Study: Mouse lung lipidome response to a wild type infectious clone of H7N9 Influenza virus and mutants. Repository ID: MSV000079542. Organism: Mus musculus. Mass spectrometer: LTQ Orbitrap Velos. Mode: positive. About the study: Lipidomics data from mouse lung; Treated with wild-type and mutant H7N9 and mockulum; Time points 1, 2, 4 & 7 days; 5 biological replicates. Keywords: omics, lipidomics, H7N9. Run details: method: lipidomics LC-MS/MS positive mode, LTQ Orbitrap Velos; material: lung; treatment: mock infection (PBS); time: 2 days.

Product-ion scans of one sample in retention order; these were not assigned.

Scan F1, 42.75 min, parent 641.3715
194.9678  999, 456.4791  130, 483.3741  160, 517.4960  344, 578.5496  250
581.3163  136, 583.3121  135, 606.3179  139, 623.4767  533, 624.6333  139

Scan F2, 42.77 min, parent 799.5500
184.0387  310, 463.4965  194, 581.4320  188, 614.6040  999, 656.8234  213
740.6665  337, 741.5773  217, 743.5635  307, 781.6830  452, 782.8351  277

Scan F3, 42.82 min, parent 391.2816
113.0533  383, 148.9466  939, 166.9231  211, 260.9893  225, 279.1075  999
373.3414  65

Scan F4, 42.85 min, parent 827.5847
324.2934  251, 361.2448  148, 441.2355  49, 496.2841  78, 542.2989  344
583.5266  999, 767.5065  87, 768.5226  55, 782.5288  302, 809.5986  75

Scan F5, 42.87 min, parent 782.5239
184.0287  355, 491.4678  59, 509.4995  161, 583.5264  999, 641.6431  132
663.5847  95, 670.6643  60, 681.5334  196, 723.5293  326, 764.5144  222

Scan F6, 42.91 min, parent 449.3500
85.0940  216, 99.1146  172, 141.0860  677, 142.1657  563, 289.2902  450
290.1427  795, 291.1271  999, 308.1870  271, 309.2430  287, 431.3828  326

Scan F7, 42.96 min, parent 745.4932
184.0010  20, 194.9102  999, 415.1481  26, 489.3508  57, 551.5224  775
552.1624  30, 573.5430  563, 591.5898  90, 727.5652  28

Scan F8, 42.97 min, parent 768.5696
184.0719  190, 198.9727  999, 199.9762  65, 216.9829  82, 239.2353  87
313.2719  149, 489.2551  69, 511.2365  79, 512.2397  66, 551.4991  950

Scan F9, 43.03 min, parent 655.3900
195.0686  963, 371.2733  526, 574.6017  377, 592.3874  742, 595.5304  664
597.4092  313, 599.3297  360, 636.8098  310, 637.5189  999, 638.4396  720

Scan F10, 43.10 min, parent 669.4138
432.1009  174, 484.4612  275, 544.5594  240, 545.6141  145, 571.6086  565
611.3890  999, 613.2770  549, 623.3317  218, 624.5135  703, 651.5168  359

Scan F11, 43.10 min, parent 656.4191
443.1743  21, 444.1776  42, 499.2366  325, 500.2400  999, 555.2988  123
556.3019  760, 612.3642  195

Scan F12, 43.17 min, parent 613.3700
444.1779  85, 445.1812  113, 499.2373  55, 500.2406  484, 501.2439  999
556.3027  55, 557.3060  242
